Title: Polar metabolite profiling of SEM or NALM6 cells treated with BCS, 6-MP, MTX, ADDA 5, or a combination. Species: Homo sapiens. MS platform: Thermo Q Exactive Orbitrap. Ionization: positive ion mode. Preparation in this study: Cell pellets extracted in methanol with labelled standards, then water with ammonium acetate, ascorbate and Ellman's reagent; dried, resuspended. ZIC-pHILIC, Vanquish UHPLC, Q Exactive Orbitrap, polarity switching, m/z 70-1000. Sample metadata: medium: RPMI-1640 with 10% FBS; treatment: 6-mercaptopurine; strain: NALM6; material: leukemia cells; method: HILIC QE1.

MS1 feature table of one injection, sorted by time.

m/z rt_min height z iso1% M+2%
91.724 8.11 1.1e5 - - -
98.073 8.11 1.1e5 - - -
415.097 8.11 1.1e5 - - -
267.083 8.11 1.1e5 - - -
384.089 8.11 8.8e4 - - -
72.068 8.14 4.1e5 - - -
167.092 8.14 2.0e5 - - -
384.077 8.19 2.9e5 - - -
333.044 8.19 2.3e5 - - -
219.069 8.19 2.1e5 - - -
271.044 8.19 1.4e5 - - -
144.982 8.22 6.8e5 - - -
337.030 8.22 2.0e5 - - -
378.083 8.25 9.2e5 - - -
276.071 8.25 8.5e5 - - -
230.065 8.25 7.6e5 - - -
363.114 8.25 6.7e5 - - -
174.039 8.25 6.7e5 - - -
365.105 8.25 6.5e5 - - -
381.113 8.25 6.0e5 - - -
433.091 8.25 5.5e5 - - -
344.072 8.25 4.9e5 - - -
394.078 8.25 4.4e5 - - -
265.102 8.25 4.2e5 - - -
311.050 8.25 4.2e5 - - -
389.011 8.25 4.0e5 - - -
95.013 8.25 3.8e5 - - -
129.018 8.25 3.6e5 - - -
232.042 8.25 3.3e5 - - -
324.092 8.25 3.1e5 - - -
626.977 8.25 3.0e5 - - -
199.021 8.25 2.9e5 - - -
296.051 8.25 2.7e5 - - -
352.087 8.25 2.5e5 - - -
163.050 8.25 2.5e5 - - -
350.107 8.25 2.5e5 - - -
287.087 8.25 2.4e5 - - -
352.058 8.25 2.3e5 - - -
399.012 8.25 2.3e5 - - -
362.107 8.25 2.1e5 - - -
344.097 8.25 2.1e5 - - -
334.076 8.25 2.0e5 - - -
380.118 8.25 2.0e5 - - -
786.597 8.25 2.0e5 - - -
332.097 8.25 2.0e5 - - -
350.071 8.25 1.9e5 - - -
423.123 8.25 1.9e5 - - -
310.076 8.25 1.8e5 - - -
430.064 8.25 1.8e5 - - -
366.066 8.25 1.8e5 - - -
377.086 8.25 1.7e5 - - -
244.081 8.25 1.7e5 - - -
350.119 8.25 1.6e5 - - -
342.102 8.25 1.6e5 - - -
294.115 8.25 1.5e5 - - -
190.034 8.25 1.5e5 - - -
416.066 8.25 1.4e5 - - -
378.102 8.25 1.4e5 - - -
552.100 8.25 1.3e5 - - -
320.097 8.25 1.3e5 - - -
223.071 8.25 1.3e5 - - -
354.102 8.25 1.1e5 - - -
194.066 8.27 6.3e5 - - -
266.086 8.27 5.2e5 - - -
382.042 8.27 4.7e5 - - -
258.060 8.27 2.7e5 - - -
435.019 8.27 1.7e5 - - -
168.076 8.27 1.5e5 - - -
199.071 8.27 1.4e5 - - -
276.998 8.27 1.2e5 - - -
410.129 8.27 1.2e5 - - -
252.071 8.27 1.2e5 - - -
349.087 8.27 1.2e5 - - -
377.029 8.27 1.1e5 - - -
345.092 8.27 8.2e4 - - -
141.018 8.30 9.3e5 - - -
336.090 8.30 9.2e5 - - -
215.066 8.30 8.4e5 - - -
166.071 8.30 7.7e5 - - -
351.043 8.30 7.5e5 1 24 -
227.066 8.30 6.1e5 - - -
360.060 8.30 5.8e5 - - -
248.076 8.30 5.1e5 - - -
272.087 8.30 4.7e5 - - -
190.071 8.30 4.2e5 - - -
259.092 8.30 4.2e5 - - -
340.087 8.30 3.6e5 - - -
188.055 8.30 3.5e5 - - -
74.023 8.30 3.3e5 - - -
267.060 8.30 3.2e5 - - -
323.108 8.30 2.9e5 - - -
447.104 8.30 2.9e5 - - -
316.064 8.30 2.7e5 - - -
308.097 8.30 2.7e5 - - -
156.029 8.30 2.7e5 - - -
209.055 8.30 2.6e5 - - -
255.058 8.30 2.3e5 - - -
374.040 8.30 2.2e5 - - -
113.023 8.30 2.1e5 - - -
230.027 8.30 1.9e5 - - -
196.081 8.30 1.9e5 - - -
360.149 8.30 1.9e5 - - -
271.092 8.30 1.8e5 - - -
348.091 8.30 1.8e5 - - -
386.118 8.30 1.7e5 - - -
246.060 8.30 1.7e5 - - -
331.076 8.30 1.7e5 - - -
406.097 8.30 1.7e5 - - -
376.086 8.30 1.6e5 - - -
262.103 8.30 1.6e5 - - -
346.113 8.30 1.5e5 - - -
157.097 8.30 1.5e5 - - -
261.071 8.30 1.5e5 - - -
170.044 8.30 1.5e5 - - -
360.092 8.30 1.4e5 - - -
365.118 8.30 1.4e5 - - -
517.128 8.30 1.3e5 - - -
393.113 8.30 1.2e5 - - -
348.103 8.30 1.2e5 - - -
332.060 8.30 1.1e5 - - -
331.113 8.30 1.1e5 - - -
212.103 8.30 1.0e5 - - -
448.119 8.30 1.0e5 - - -
373.124 8.30 9.4e4 - - -
291.082 8.33 7.6e5 - - -
339.103 8.33 7.3e5 - - -
303.082 8.33 7.2e5 - - -
220.081 8.33 6.8e5 - - -
178.071 8.33 6.6e5 - - -
483.108 8.33 5.7e5 - - -
274.103 8.33 5.6e5 - - -
296.097 8.33 5.4e5 - - -
361.085 8.33 5.3e5 - - -
364.124 8.33 5.1e5 - - -
88.039 8.33 4.9e5 - - -
221.076 8.33 4.6e5 - - -
234.060 8.33 4.5e5 - - -
197.055 8.33 4.5e5 - - -
192.086 8.33 4.3e5 - - -
210.060 8.33 4.3e5 - - -
537.040 8.33 4.2e5 - - -
249.071 8.33 4.0e5 - - -
493.110 8.33 4.0e5 - - -
86.060 8.33 3.9e5 - - -
164.055 8.33 3.6e5 - - -
264.071 8.33 3.6e5 - - -
393.102 8.33 3.4e5 - - -
238.092 8.33 3.3e5 - - -
318.080 8.33 3.2e5 - - -
375.040 8.33 2.7e5 - - -
236.076 8.33 2.6e5 - - -
224.076 8.33 2.4e5 - - -
421.107 8.33 2.3e5 - - -
251.095 8.33 2.3e5 - - -
200.055 8.33 2.2e5 - - -
160.060 8.33 2.1e5 - - -
261.108 8.33 2.1e5 - - -
495.090 8.33 1.6e5 - - -
212.055 8.33 1.6e5 - - -
404.129 8.33 1.6e5 - - -
361.123 8.33 1.6e5 - - -
281.061 8.33 1.6e5 - - -
243.061 8.33 1.5e5 - - -
366.054 8.33 1.4e5 - - -
312.082 8.33 1.4e5 - - -
376.134 8.33 1.4e5 - - -
370.076 8.33 1.4e5 - - -
347.107 8.33 1.3e5 - - -
553.998 8.33 1.3e5 - - -
344.058 8.33 1.3e5 - - -
390.102 8.33 1.2e5 - - -
363.102 8.33 1.2e5 - - -
289.054 8.33 1.1e5 - - -
335.108 8.33 1.1e5 - - -
111.007 8.33 1.0e5 - - -
419.112 8.33 1.0e5 - - -
317.097 8.33 9.8e4 - - -
290.098 8.35 7.3e5 - - -
246.108 8.35 3.1e5 - - -
231.061 8.35 2.8e5 - - -
285.069 8.35 2.6e5 - - -
322.112 8.35 1.7e5 - - -
359.108 8.35 1.5e5 - - -
366.102 8.35 1.4e5 - - -
148.011 8.38 3.2e5 - - -
252.107 8.38 3.0e5 - - -
508.109 8.38 2.6e5 - - -
232.092 8.38 2.0e5 - - -
181.990 8.38 1.7e5 - - -
272.076 8.38 1.3e5 - - -
124.083 8.41 6.0e5 - - -
498.108 8.44 6.8e5 - - -
148.108 8.44 3.9e5 - - -
131.034 8.46 7.3e5 - - -
257.076 8.46 7.2e5 - - -
302.098 8.46 6.4e5 - - -
391.097 8.46 5.0e5 - - -
389.120 8.46 3.4e5 - - -
85.028 8.46 3.4e5 - - -
176.055 8.46 3.2e5 - - -
193.060 8.46 3.0e5 - - -
203.113 8.46 2.3e5 - - -
227.102 8.46 2.3e5 - - -
80.049 8.46 2.1e5 - - -
136.021 8.46 1.9e5 - - -
317.082 8.46 1.9e5 - - -
91.724 8.46 1.7e5 - - -
384.114 8.46 1.5e5 - - -
82.052 8.46 1.5e5 - - -
395.161 8.46 1.4e5 - - -
426.123 8.46 1.3e5 - - -
356.168 8.46 1.3e5 - - -
112.075 8.46 1.3e5 - - -
152.016 8.46 1.2e5 - - -
181.060 8.49 3.4e5 - - -
85.076 8.49 1.3e5 - - -
148.052 8.52 8.9e5 - - -
222.029 8.52 5.2e5 - - -
198.051 8.52 5.1e5 - - -
98.984 8.52 4.4e5 - - -
518.256 8.52 4.3e5 - - -
238.044 8.52 3.4e5 - - -
148.079 8.52 3.3e5 - - -
399.129 8.52 3.1e5 - - -
124.051 8.52 3.0e5 - - -
156.042 8.52 2.0e5 - - -
189.196 8.52 1.7e5 - - -
107.065 8.52 1.6e5 - - -
195.135 8.52 1.5e5 - - -
79.043 8.52 8.7e4 - - -
328.109 8.54 2.0e5 - - -
150.076 8.54 1.8e5 - - -
115.123 8.54 1.6e5 - - -
217.082 8.54 1.3e5 - - -
124.071 8.54 9.3e4 - - -
166.026 8.57 1.6e5 - - -
506.256 8.60 2.4e5 - - -
386.162 8.60 1.9e5 - - -
461.357 8.60 1.8e5 - - -
182.165 8.60 1.4e5 - - -
253.118 8.60 1.2e5 - - -
111.091 8.62 8.8e5 - - -
118.061 8.62 7.5e5 - - -
110.057 8.62 4.9e5 - - -
184.139 8.62 3.6e5 - - -
242.126 8.62 2.9e5 - - -
294.115 8.62 2.0e5 - - -
203.062 8.62 1.8e5 - - -
131.085 8.62 1.3e5 - - -
410.374 8.62 1.2e5 - - -
141.138 8.62 1.2e5 - - -
212.102 8.62 1.1e5 - - -
72.081 8.62 1.0e5 - - -
100.082 8.62 9.6e4 - - -
404.130 8.62 9.2e4 - - -
125.093 8.65 1.5e5 - - -
135.080 8.65 1.5e5 - - -
145.049 8.65 1.4e5 - - -
350.071 8.68 8.7e5 - - -
285.069 8.68 2.7e5 - - -
361.123 8.68 1.9e5 - - -
117.102 8.68 1.7e5 - - -
190.082 8.68 1.6e5 - - -
240.107 8.68 1.4e5 - - -
682.127 8.68 1.3e5 - - -
445.977 8.68 1.1e5 - - -
89.071 8.68 9.7e4 - - -
688.134 8.70 8.7e5 1 29 -
100.112 8.70 7.0e5 - - -
120.102 8.70 6.3e5 - - -
479.086 8.70 6.0e5 - - -
298.096 8.70 5.9e5 - - -
96.044 8.70 4.8e5 - - -
237.107 8.70 4.2e5 - - -
463.118 8.70 3.8e5 - - -
262.092 8.70 3.4e5 - - -
345.105 8.70 3.3e5 - - -
126.055 8.70 2.7e5 - - -
438.220 8.70 2.6e5 - - -
660.146 8.70 2.6e5 - - -
213.098 8.70 2.5e5 - - -
444.378 8.70 2.3e5 - - -
167.154 8.70 1.9e5 - - -
244.081 8.70 1.8e5 - - -
311.050 8.70 1.8e5 - - -
710.116 8.70 1.8e5 - - -
251.185 8.70 1.7e5 - - -
176.103 8.70 1.7e5 - - -
115.039 8.70 1.4e5 - - -
136.112 8.70 1.3e5 - - -
323.097 8.70 1.2e5 - - -
146.980 8.70 1.2e5 - - -
378.169 8.70 1.1e5 - - -
680.478 8.70 1.1e5 - - -
338.156 8.70 1.1e5 - - -
172.133 8.70 1.0e5 - - -
169.097 8.70 1.0e5 - - -
140.010 8.70 1.0e5 - - -
202.180 8.70 9.3e4 - - -
229.199 8.70 8.2e4 - - -
584.144 8.73 2.3e5 - - -
340.027 8.73 1.8e5 - - -
691.137 8.73 1.8e5 - - -
159.076 8.73 1.6e5 - - -
304.102 8.73 1.6e5 - - -
124.099 8.73 1.4e5 - - -
168.069 8.73 1.3e5 - - -
122.071 8.73 1.1e5 - - -
139.055 8.76 5.8e5 - - -
195.076 8.76 4.4e5 - - -
86.096 8.76 3.0e5 - - -
139.988 8.76 2.5e5 - - -
164.067 8.76 1.5e5 - - -
147.055 8.76 1.4e5 - - -
228.027 8.76 1.4e5 - - -
376.098 8.76 1.2e5 - - -
145.060 8.76 1.1e5 - - -
122.060 8.76 1.1e5 - - -
194.117 8.76 1.1e5 - - -
311.094 8.78 3.4e5 - - -
324.084 8.78 2.6e5 - - -
489.074 8.78 2.2e5 - - -
376.026 8.78 1.8e5 - - -
177.032 8.78 9.6e4 - - -
340.080 8.81 2.8e5 - - -
308.108 8.81 2.3e5 - - -
397.069 8.84 9.2e5 1 15 -
413.064 8.84 8.0e5 1 17 -
198.076 8.84 8.0e5 - - -
433.091 8.84 7.6e5 - - -
234.097 8.84 7.0e5 - - -
431.074 8.84 7.0e5 - - -
116.034 8.84 5.7e5 - - -
475.094 8.84 5.6e5 - - -
560.078 8.84 5.3e5 - - -
261.071 8.84 5.1e5 - - -
154.049 8.84 4.5e5 - - -
953.153 8.84 4.1e5 1 55 -
437.092 8.84 4.1e5 - - -
981.141 8.84 4.1e5 1 51 -
177.065 8.84 4.0e5 - - -
292.113 8.84 3.9e5 - - -
379.059 8.84 3.5e5 - - -
309.079 8.84 3.2e5 - - -
74.023 8.84 3.1e5 - - -
454.118 8.84 3.0e5 - - -
279.082 8.84 2.8e5 - - -
530.054 8.84 2.8e5 - - -
543.024 8.84 2.5e5 - - -
173.020 8.84 2.4e5 - - -
120.044 8.84 2.4e5 - - -
441.059 8.84 2.2e5 - - -
491.089 8.84 2.1e5 - - -
356.075 8.84 2.0e5 - - -
152.034 8.84 2.0e5 - - -
124.039 8.84 1.9e5 - - -
170.081 8.84 1.5e5 - - -
144.138 8.84 1.4e5 - - -
179.081 8.84 1.4e5 - - -
239.148 8.84 1.3e5 - - -
90.091 8.84 1.2e5 - - -
352.320 8.84 1.2e5 - - -
378.102 8.84 1.2e5 - - -
663.452 8.84 1.1e5 - - -
199.144 8.84 1.1e5 - - -
229.129 8.84 1.1e5 - - -
521.064 8.84 9.8e4 - - -
239.138 8.84 9.8e4 - - -
195.135 8.84 9.5e4 - - -
199.071 8.84 9.4e4 - - -
499.062 8.86 7.6e5 1 24 -
505.107 8.86 2.8e5 - - -
493.075 8.86 2.7e5 - - -
488.066 8.86 2.2e5 - - -
351.043 8.86 1.7e5 - - -
336.139 8.86 1.6e5 - - -
312.092 8.86 1.2e5 - - -
135.055 8.86 8.6e4 - - -
126.087 8.89 1.6e5 - - -
152.070 8.89 1.4e5 - - -
209.055 8.89 1.0e5 - - -
161.071 8.89 8.9e4 - - -
315.080 8.92 1.5e5 - - -
294.115 8.92 1.4e5 - - -
321.045 8.92 1.4e5 - - -
187.023 8.92 1.3e5 - - -
350.156 8.92 1.2e5 - - -
218.113 8.92 1.2e5 - - -
346.087 8.92 1.1e5 - - -
115.123 8.92 1.0e5 - - -
276.090 8.94 3.8e5 - - -
339.121 8.97 1.7e5 - - -
321.053 8.97 1.5e5 - - -
489.114 8.97 1.3e5 - - -
387.103 8.97 1.2e5 - - -
722.508 8.97 1.2e5 - - -
143.033 8.97 1.1e5 - - -
378.169 8.97 1.0e5 - - -
350.015 9.05 1.7e5 - - -
84.044 9.08 7.8e5 - - -
